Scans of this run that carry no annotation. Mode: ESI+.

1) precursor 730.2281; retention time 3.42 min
559.3915 (100), 175.1048 (50), 59.0632 (47), 133.0837 (43)

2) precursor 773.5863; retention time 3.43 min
773.5918 (100), 100.1116 (2)

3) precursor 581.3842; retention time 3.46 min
581.3836 (100), 277.2166 (5), 233.1915 (3), 460.7458 (3), 516.8110 (2), 165.0914 (2), 57.0726 (2), 321.2431 (1), 121.0681 (1), 133.0858 (1), 135.0804 (1), 147.0793 (1), 572.8671 (1), 249.0961 (1)

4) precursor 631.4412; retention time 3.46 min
631.4408 (100), 219.1715 (46), 161.0900 (5), 119.0839 (5), 88.1136 (4), 163.1098 (3), 177.1112 (1)

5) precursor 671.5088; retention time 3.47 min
671.5089 (100), 559.3873 (75), 133.0830 (6), 447.2776 (6), 277.2161 (5), 321.2460 (4), 209.1201 (3), 89.0625 (3), 289.2443 (3), 447.2471 (3), 403.2412 (3), 177.1115 (3), 389.3365 (3), 88.1119 (2)

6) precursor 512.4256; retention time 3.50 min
495.4061 (100), 271.1564 (89), 383.2669 (70), 327.1954 (68), 165.0881 (28), 299.1433 (22), 327.2328 (6)

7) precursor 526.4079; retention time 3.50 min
526.4097 (100), 379.2519 (34), 285.1347 (27), 267.1248 (25), 397.2640 (7), 491.3711 (7), 165.0836 (4), 121.0664 (3), 223.1033 (3), 147.0796 (1), 103.0474 (1), 91.0523 (1)

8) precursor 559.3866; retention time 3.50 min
277.2161 (100), 233.1858 (90), 494.7992 (52), 165.0886 (50), 335.2252 (47), 57.0714 (37), 121.0631 (37), 147.0808 (37), 149.0984 (31), 133.0823 (27), 135.0830 (25), 103.0417 (24), 177.1312 (21), 365.2621 (16)

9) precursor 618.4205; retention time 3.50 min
618.4223 (100), 277.2167 (6), 233.1899 (4), 165.0905 (2), 147.0794 (2), 121.0649 (2), 133.0843 (2), 57.0720 (2), 321.2434 (2), 209.1180 (1), 553.8514 (1), 497.7827 (1), 555.3579 (1), 323.1745 (1)

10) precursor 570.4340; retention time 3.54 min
570.4374 (100), 423.2763 (16), 329.1608 (15), 271.1515 (8), 311.1473 (6), 441.2887 (6), 103.0399 (5), 165.0910 (3), 209.1173 (3), 253.1443 (3), 121.0648 (3), 441.3016 (2), 147.0648 (2), 57.0719 (1)

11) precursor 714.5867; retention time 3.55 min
714.5914 (100), 88.1135 (14), 132.1343 (1)

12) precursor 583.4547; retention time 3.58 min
471.3373 (100), 583.4579 (98), 359.2076 (54), 566.2497 (39), 277.2214 (15), 165.0901 (12), 89.0621 (10), 177.1132 (10), 278.2168 (8), 133.0839 (6), 87.0459 (5), 121.0689 (5), 321.2343 (3), 133.0919 (3)

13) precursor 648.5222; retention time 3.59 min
648.5167 (100), 519.3901 (13), 631.4910 (13), 519.3592 (13), 518.3721 (12), 233.1871 (5), 518.3495 (4), 405.2498 (4), 631.5197 (4), 277.2125 (4), 603.4067 (4), 166.1003 (4), 133.0816 (3), 406.2449 (3)

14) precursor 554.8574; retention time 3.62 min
554.8633 (100), 427.3022 (10), 121.0646 (7), 147.0844 (6), 57.0725 (6), 166.0958 (5), 134.0881 (5), 136.0854 (4), 403.3010 (3), 539.4336 (2), 131.0735 (2), 87.0433 (2), 148.0815 (1)

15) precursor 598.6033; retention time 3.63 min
405.3742 (100), 545.3784 (42), 359.2123 (41), 471.3372 (32), 165.0886 (17), 581.4316 (15), 405.3998 (12), 59.0635 (11), 135.0820 (7), 209.1200 (7), 329.1627 (7), 133.0800 (6), 103.0384 (6), 192.1084 (5)

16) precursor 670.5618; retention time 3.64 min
670.5596 (100), 653.2828 (13), 88.1128 (12), 597.2222 (4), 541.1592 (3), 653.3615 (2), 409.0549 (1), 329.0923 (1), 653.3274 (1), 177.1065 (1)

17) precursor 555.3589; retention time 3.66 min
427.3001 (100), 555.3604 (98), 315.1759 (63), 277.2183 (36), 539.4325 (33), 57.0761 (22), 407.2048 (14), 495.2466 (11), 404.3006 (10), 363.1743 (9), 233.1884 (7), 58.0755 (5)

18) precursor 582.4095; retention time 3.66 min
582.4099 (100), 565.2587 (9), 277.2105 (9), 565.2252 (6), 520.3406 (4), 177.1123 (4), 88.1136 (3), 559.3739 (3), 133.0818 (3), 532.3815 (3), 179.1099 (1)

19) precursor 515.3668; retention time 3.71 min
386.2946 (100), 277.2158 (79), 233.1867 (68), 57.0714 (57), 273.1639 (53), 121.0653 (51), 274.1667 (32), 385.2966 (25), 272.1641 (21), 179.1076 (17), 511.3202 (14), 165.0915 (12), 87.0465 (12)

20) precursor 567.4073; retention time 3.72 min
567.4093 (100), 561.4203 (6), 277.2168 (3), 165.0884 (2), 233.1856 (1)

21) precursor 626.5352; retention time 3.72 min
626.5368 (100), 88.1135 (25), 291.2213 (1), 624.5324 (1), 624.3991 (1), 624.5931 (1)

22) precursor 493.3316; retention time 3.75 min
117.0113 (100), 57.0712 (35)

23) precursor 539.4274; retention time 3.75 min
539.4319 (100), 427.3027 (92), 315.1831 (43), 165.0978 (20), 277.2220 (4), 241.1489 (4), 147.0822 (3), 57.0739 (3), 121.0657 (3), 113.1309 (3), 89.0627 (2), 261.2110 (2)

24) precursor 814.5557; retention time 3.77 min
814.5499 (100), 796.5571 (20), 184.0730 (17), 796.5925 (2), 133.0860 (1), 778.5486 (1)

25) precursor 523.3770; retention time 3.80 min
523.3759 (100), 233.1798 (13), 57.0727 (4)

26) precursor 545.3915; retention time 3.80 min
545.3928 (100), 233.1844 (11), 135.0840 (8), 277.2163 (6), 121.0665 (5), 227.1256 (4), 209.1152 (1)

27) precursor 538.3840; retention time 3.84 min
538.3798 (100), 131.0781 (3)

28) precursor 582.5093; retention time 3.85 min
582.5090 (100), 88.1137 (28), 88.0788 (2)

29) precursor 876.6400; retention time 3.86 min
876.6445 (100), 817.4511 (5), 747.4769 (2), 165.0838 (2), 133.0847 (1), 184.0714 (1), 101.0559 (1)

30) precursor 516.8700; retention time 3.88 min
516.8708 (100), 175.0990 (15), 277.2185 (9), 57.0721 (8), 277.2365 (8), 87.0460 (7), 133.0812 (5), 293.1342 (5), 73.0281 (4), 59.0543 (4), 233.1940 (2), 121.0596 (2)

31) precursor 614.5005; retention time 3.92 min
614.4984 (100), 597.4689 (20), 485.3560 (15), 359.2062 (9), 471.3377 (6), 471.3210 (4), 165.0920 (4), 485.3340 (3), 177.0925 (3), 291.2284 (3), 209.1238 (2), 415.2706 (2), 233.1927 (2), 335.2473 (2)

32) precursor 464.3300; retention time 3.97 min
464.3314 (100), 233.1867 (9), 277.2163 (7), 311.1566 (5), 57.0722 (3), 303.2345 (3), 163.1081 (3), 167.1115 (2), 335.2141 (2), 321.2317 (1), 91.0542 (1)

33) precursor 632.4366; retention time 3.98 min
632.4330 (100), 528.2834 (9), 413.2674 (3), 194.1248 (2)

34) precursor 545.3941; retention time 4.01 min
545.3912 (100), 233.1923 (4), 57.0716 (4), 321.2410 (3), 257.1938 (3), 87.0443 (3), 259.1998 (1), 231.1680 (1), 147.0839 (1)

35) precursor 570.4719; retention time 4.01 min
570.4662 (100), 427.3070 (16), 315.1769 (16), 553.4360 (11), 553.4563 (9), 441.3110 (8), 177.0939 (7), 165.0913 (4), 427.2834 (3), 184.0736 (2), 271.1529 (2), 121.0637 (1), 209.1203 (1), 133.0880 (1)

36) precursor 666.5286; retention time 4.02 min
666.5217 (100), 649.4525 (39), 278.2191 (12), 100.1117 (12), 279.2216 (7), 234.1933 (6), 631.4299 (5), 133.0841 (5), 537.3084 (2), 89.0567 (2)

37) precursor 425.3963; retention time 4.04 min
183.1009 (100), 184.1058 (69), 121.0626 (21), 295.2283 (16), 296.2296 (14), 166.0935 (9), 165.0882 (7), 89.0632 (7), 57.0700 (3), 122.0602 (2), 122.0672 (2)

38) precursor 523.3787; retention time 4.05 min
523.3768 (100), 209.1131 (14), 277.2184 (8), 233.1897 (7), 121.0712 (4), 350.1287 (3)

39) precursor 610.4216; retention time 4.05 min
610.4150 (100), 593.2803 (28), 184.0723 (10), 165.0882 (8), 211.1716 (6), 355.0862 (5), 88.1151 (5), 355.0694 (4), 57.0770 (2)

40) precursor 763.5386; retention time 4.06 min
220.1760 (100), 219.1733 (92), 763.5483 (76), 746.4774 (44), 221.1815 (35), 277.2157 (18), 698.9772 (15), 165.0905 (10), 761.0932 (8), 690.4025 (7), 179.1051 (6), 204.1457 (5), 99.0433 (3), 203.1467 (3)

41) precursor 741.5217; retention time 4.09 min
733.0223 (100), 676.9487 (80), 429.3399 (38), 221.1511 (37), 57.0802 (33), 133.0857 (32), 89.0554 (12)

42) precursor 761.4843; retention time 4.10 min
761.4859 (100), 219.1746 (94), 744.4600 (8), 179.1078 (4), 688.4011 (4), 744.4334 (2)

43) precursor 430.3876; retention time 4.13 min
430.3908 (100), 174.1533 (9), 297.2766 (5), 100.1118 (5), 421.7931 (3), 81.0713 (3)

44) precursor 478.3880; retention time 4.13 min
478.3943 (100), 88.1133 (39), 88.0762 (11)

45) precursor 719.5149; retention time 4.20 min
702.4789 (100), 177.1087 (90), 654.9394 (58), 100.1108 (45), 702.5126 (40), 147.0792 (37), 221.1333 (34), 277.2194 (31), 235.1323 (23), 57.0717 (23), 133.0901 (17), 329.1757 (14), 275.2003 (13)

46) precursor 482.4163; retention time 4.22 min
482.4181 (100), 227.1317 (56), 100.1165 (35), 353.2600 (25), 121.0635 (19), 89.0588 (4)

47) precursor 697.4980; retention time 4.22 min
633.4285 (100), 632.9420 (100), 576.8686 (72), 688.9893 (65), 689.0161 (52), 277.2295 (50), 133.0897 (46), 177.1210 (40), 89.0628 (28), 209.1194 (14)

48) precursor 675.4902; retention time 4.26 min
675.4924 (100), 666.9789 (59), 658.4801 (27), 602.3999 (11), 239.1455 (8), 133.0879 (7), 546.3300 (6), 177.1087 (6), 121.0673 (3), 57.0717 (3), 89.0644 (2)

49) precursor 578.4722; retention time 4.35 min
578.4800 (100), 561.3979 (60), 100.1137 (21), 561.3691 (13), 449.2563 (9), 233.1888 (6), 89.0600 (5), 133.0844 (5), 279.2119 (3), 177.1089 (2), 134.0912 (2), 121.0675 (2), 178.1190 (2), 279.2230 (2)

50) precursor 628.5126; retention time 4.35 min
628.5175 (100), 485.3490 (30), 611.4902 (17), 359.2048 (6), 611.4117 (4), 611.4569 (3), 335.2640 (3), 471.3441 (3), 165.0895 (2), 133.0821 (2), 147.0841 (2), 291.2270 (2), 291.2401 (2), 499.3629 (2)

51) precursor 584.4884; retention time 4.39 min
584.4891 (100), 441.3188 (42), 567.4570 (32), 315.1751 (15), 291.2313 (5), 427.2881 (5), 177.0974 (4), 165.0863 (3), 455.3253 (3), 121.0703 (2), 135.0774 (1)

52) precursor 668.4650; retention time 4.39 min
668.4686 (100), 277.2101 (6), 121.0680 (2), 147.0774 (2), 225.1788 (2), 666.3104 (2), 233.1933 (2), 608.2897 (2), 177.1256 (1), 131.0664 (1), 352.7394 (1), 191.1124 (1), 99.0432 (1), 87.0470 (1)

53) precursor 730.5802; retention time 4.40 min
730.5867 (100), 601.4282 (9), 713.5616 (9), 559.3824 (7), 713.4815 (5), 447.2711 (4), 573.3899 (3), 133.0859 (2), 713.5331 (2), 363.2846 (2), 319.2559 (2), 184.0693 (1), 177.1176 (1), 165.0910 (1)

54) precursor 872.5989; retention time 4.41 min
872.5887 (100), 836.5406 (30), 235.1248 (12), 303.2362 (9), 89.0613 (2)

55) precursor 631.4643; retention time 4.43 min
631.4641 (100), 622.9391 (10), 566.8893 (9), 558.3682 (4), 614.4348 (4), 133.0651 (3), 277.2236 (3), 510.8236 (2), 133.0864 (1), 165.0937 (1)

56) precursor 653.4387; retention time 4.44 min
653.4413 (100), 588.8779 (4), 209.1235 (4), 447.1813 (4), 635.3601 (3), 133.0882 (3), 504.7758 (3), 57.0716 (2), 636.3940 (2), 321.2487 (2), 121.0628 (1), 198.0870 (1), 391.1069 (1)

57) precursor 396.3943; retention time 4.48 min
396.3957 (100), 59.0625 (66), 84.0812 (8), 379.3613 (4)

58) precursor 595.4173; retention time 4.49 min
595.4193 (100), 535.2734 (8), 384.2828 (3), 165.0936 (2), 163.1157 (2), 133.0898 (2), 159.0817 (2), 256.9612 (2), 578.3864 (2), 429.9791 (1), 165.0760 (1), 121.0659 (1), 231.0776 (1), 57.0725 (1)

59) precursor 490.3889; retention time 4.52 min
490.3930 (100), 100.1137 (43), 473.3462 (19), 391.2808 (14), 473.3007 (7), 361.1945 (5), 361.2159 (3)

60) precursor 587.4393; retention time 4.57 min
578.9234 (100), 522.8604 (44), 570.4203 (31), 57.0734 (7)

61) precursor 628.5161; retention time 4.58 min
628.5201 (100), 485.3455 (50), 611.4901 (15), 435.4137 (13), 165.0917 (8), 369.1837 (7), 359.2006 (6), 359.2191 (5), 133.0871 (5), 593.4149 (4), 434.4070 (4), 89.0600 (2), 184.0789 (2), 575.4287 (2)

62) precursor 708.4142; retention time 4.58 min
708.4167 (100), 88.1131 (20), 691.4637 (3), 621.3159 (2), 88.0763 (1), 177.1121 (1), 706.1541 (1)

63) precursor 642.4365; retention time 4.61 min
625.3187 (100), 625.4125 (89), 642.4362 (57), 569.2548 (28), 359.2076 (24), 624.3148 (22), 505.3549 (19), 119.0846 (16), 513.1885 (16), 513.3799 (10), 471.3281 (9), 456.1286 (7), 568.2709 (6), 239.2328 (6)

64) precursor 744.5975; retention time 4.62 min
744.6000 (100), 643.2919 (11), 447.2638 (10), 559.3887 (9), 727.5712 (8), 615.4355 (6), 615.4571 (5), 509.1674 (3), 621.3047 (3), 622.3192 (3), 727.5465 (3), 133.0887 (2), 559.3719 (2), 515.3631 (2)

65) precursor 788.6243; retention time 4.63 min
788.6198 (100), 337.2720 (36), 771.6011 (11), 603.4109 (10), 771.5262 (10), 659.4852 (9), 621.3149 (8), 770.5225 (7), 647.5098 (6), 647.4802 (5), 770.5869 (4), 184.0733 (3), 753.4915 (3), 513.3497 (3)

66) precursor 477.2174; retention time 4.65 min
417.1588 (100), 335.1759 (47), 361.0938 (24), 279.1093 (22), 223.0529 (22), 305.0297 (18), 271.2094 (18), 215.1388 (7), 193.0475 (7), 415.8289 (5), 243.1715 (5), 241.0577 (4), 417.1325 (4), 416.9118 (3)

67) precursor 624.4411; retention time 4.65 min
624.4360 (100), 512.1891 (28), 568.2565 (26), 511.1908 (17), 567.2510 (11), 455.1287 (8), 456.1283 (5), 281.1179 (4), 224.0537 (4), 338.1860 (4), 280.1181 (4), 223.0523 (4), 273.2149 (4), 336.1758 (4)

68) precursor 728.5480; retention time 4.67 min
728.5438 (100), 684.2899 (8), 643.2886 (8), 100.1102 (4), 643.2562 (2), 100.1167 (1), 83.0875 (1)

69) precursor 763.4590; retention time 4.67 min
143.1541 (100), 763.4561 (29), 703.2933 (27), 643.2811 (6), 143.1176 (6), 574.5048 (3), 719.3461 (2)

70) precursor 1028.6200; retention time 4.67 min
621.3117 (100), 638.3369 (22), 565.2491 (12), 1028.6252 (10), 509.1860 (7), 335.1767 (3), 391.2844 (2)

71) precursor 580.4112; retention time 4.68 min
580.4197 (100), 57.0730 (4)

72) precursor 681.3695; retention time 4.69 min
621.3101 (100), 509.1863 (32), 565.2480 (25), 453.1240 (8), 335.1780 (6), 279.1143 (5), 223.0528 (4), 681.3752 (4), 271.2060 (4)

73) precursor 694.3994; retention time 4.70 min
621.3094 (100), 694.3956 (54), 509.1840 (14), 565.2470 (7), 579.5367 (6), 74.0991 (4), 453.1184 (3), 335.1798 (3), 279.1121 (3), 433.1549 (2), 223.0533 (2)

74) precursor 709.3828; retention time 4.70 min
88.1134 (100), 89.1166 (17), 621.3061 (8), 622.3174 (8), 692.4598 (5), 707.1508 (5), 277.2171 (3), 691.4718 (3)

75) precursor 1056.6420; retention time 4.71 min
621.3090 (100), 638.3361 (25), 565.2504 (8), 1056.6407 (7), 509.1862 (6)

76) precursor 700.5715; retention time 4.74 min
700.5720 (100), 403.2322 (13), 683.5273 (9), 571.4207 (8), 515.3664 (7), 683.5592 (6), 515.3473 (3), 133.0879 (2), 184.0726 (2), 640.3000 (2), 621.3080 (2), 277.2145 (2), 177.1142 (2), 459.2975 (2)

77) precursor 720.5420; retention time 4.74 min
720.5421 (100), 100.1129 (60), 621.3085 (45), 277.2153 (11), 83.0866 (6), 233.1882 (5), 509.1845 (4), 565.2427 (3), 591.3806 (3), 479.2639 (2), 718.1074 (2)

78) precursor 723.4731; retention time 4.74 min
622.3137 (100), 102.1281 (92), 621.3038 (26), 103.1305 (21), 510.1856 (10), 566.2595 (10), 454.1201 (4), 100.1124 (4), 565.2551 (3), 509.1763 (3), 434.1476 (3), 433.1504 (3)

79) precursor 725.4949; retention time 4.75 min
725.4922 (100), 643.2912 (33), 102.1270 (2), 624.3085 (2), 103.1332 (1), 624.3267 (1), 653.4040 (1)

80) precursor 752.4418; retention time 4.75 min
752.4354 (100), 132.1382 (92), 735.4816 (75), 277.2151 (18), 133.0861 (16), 233.1935 (15), 735.5217 (14), 175.0970 (10), 177.1056 (9), 429.2503 (6), 623.3491 (6), 147.0806 (6), 559.3679 (5), 87.0442 (4)

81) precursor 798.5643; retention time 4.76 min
798.5548 (100), 780.5544 (39), 184.0736 (14), 657.5134 (3), 781.5146 (3), 552.3544 (2), 657.5001 (1), 178.1256 (1), 770.5497 (1)

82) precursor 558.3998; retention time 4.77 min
558.4040 (100), 121.0673 (1)

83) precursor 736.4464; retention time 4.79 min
116.1433 (100), 547.4730 (95), 221.1416 (38), 621.3311 (37), 277.2116 (27), 116.1052 (24), 289.2112 (16), 621.2878 (16), 621.3103 (16), 89.0607 (15), 57.0712 (15), 223.0515 (14), 179.1204 (9), 623.3246 (8)

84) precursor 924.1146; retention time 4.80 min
924.1183 (100), 277.2145 (3), 209.1141 (2), 89.0621 (2), 147.0813 (2), 836.5309 (2), 133.0856 (1), 643.2965 (1)

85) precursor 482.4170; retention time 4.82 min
482.4225 (100), 241.1454 (29), 433.3301 (12), 465.3584 (6), 100.1126 (6), 441.3042 (6), 433.3413 (6), 353.2673 (4), 121.0648 (4), 103.0806 (2), 153.0573 (2), 165.0879 (2), 165.0934 (2), 465.3837 (2)

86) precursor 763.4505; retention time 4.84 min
143.1543 (100), 574.4971 (42), 616.1783 (14), 746.5093 (12), 143.1173 (11), 574.4738 (10), 703.2956 (8), 573.4762 (6), 622.5017 (6), 698.4647 (5), 131.0724 (3), 754.5524 (2), 184.0791 (2), 574.5317 (2)

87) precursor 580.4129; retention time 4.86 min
580.4122 (100), 277.2116 (3), 121.0639 (2), 233.1916 (2), 374.7488 (1), 566.3318 (1), 131.0656 (1), 57.0719 (1), 221.1478 (1), 431.7487 (1), 89.0672 (1), 149.0933 (1), 333.2844 (1)

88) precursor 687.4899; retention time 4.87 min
627.3143 (100), 687.4946 (66), 646.2737 (12)

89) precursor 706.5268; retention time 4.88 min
706.5222 (100), 177.0877 (4), 289.2119 (3), 88.1135 (3), 261.2237 (1), 233.1867 (1), 197.1215 (1), 161.0928 (1), 184.0672 (1)

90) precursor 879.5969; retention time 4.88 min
879.5951 (100), 871.0721 (1), 163.1100 (1)

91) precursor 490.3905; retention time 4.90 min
490.3884 (100), 100.1116 (46), 473.3600 (19), 391.2780 (3), 83.0882 (2)

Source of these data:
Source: Rattus norvegicus
Method: positive mode
Strain: low capacity runner (LCR)
Material: isolated skeletal muscle mitochondria (gastrocnemius)
Treatment: 10 minutes exercise
Dataset: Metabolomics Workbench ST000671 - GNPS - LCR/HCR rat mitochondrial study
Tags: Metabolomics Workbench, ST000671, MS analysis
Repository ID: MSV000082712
